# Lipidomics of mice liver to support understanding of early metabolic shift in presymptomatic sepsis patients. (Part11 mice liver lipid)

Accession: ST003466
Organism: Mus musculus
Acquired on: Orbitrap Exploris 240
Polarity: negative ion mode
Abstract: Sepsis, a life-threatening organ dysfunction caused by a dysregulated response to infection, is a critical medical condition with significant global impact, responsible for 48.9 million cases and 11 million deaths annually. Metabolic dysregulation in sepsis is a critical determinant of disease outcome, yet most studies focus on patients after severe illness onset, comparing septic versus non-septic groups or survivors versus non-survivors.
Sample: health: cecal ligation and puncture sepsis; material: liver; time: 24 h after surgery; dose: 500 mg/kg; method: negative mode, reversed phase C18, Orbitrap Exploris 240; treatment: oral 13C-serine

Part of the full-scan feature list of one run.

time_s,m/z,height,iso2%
569,982.136,7.3e4,-
569,300.003,6.9e4,-
569,960.498,5.8e4,-
570,857.541,3.0e5,-
570,729.526,2.5e5,-
570,1060.483,1.1e5,-
570,1086.482,9.8e4,-
570,1054.463,7.4e4,-
570,1005.531,7.2e4,-
570,818.565,7.2e4,-
570,843.591,6.3e4,-
570,1010.480,5.9e4,-
570,727.108,1.9e5,48
570,946.504,1.3e5,-
570,1072.514,1.0e5,-
570,987.546,9.7e4,-
570,981.137,6.2e4,-
571,907.206,1.3e5,73
571,823.571,8.3e4,-
571,1116.502,7.1e4,-
571,921.150,6.5e4,65
572,930.521,1.6e5,-
572,865.536,8.1e4,-
572,1025.517,6.8e4,-
572,1154.469,6.6e4,-
572,1268.455,6.0e4,-
572,750.542,5.9e4,-
572,999.518,5.9e4,-
572,1149.461,5.8e4,-
572,983.136,5.7e4,-
572,827.628,5.7e4,-
572,1138.498,1.2e5,-
572,565.281,1.0e5,-
572,222.985,8.4e4,-
572,1061.486,7.8e4,-
572,1122.452,7.5e4,-
572,980.137,6.9e4,-
572,225.002,6.7e4,-
572,1077.466,5.9e4,-
573,252.997,2.9e5,-
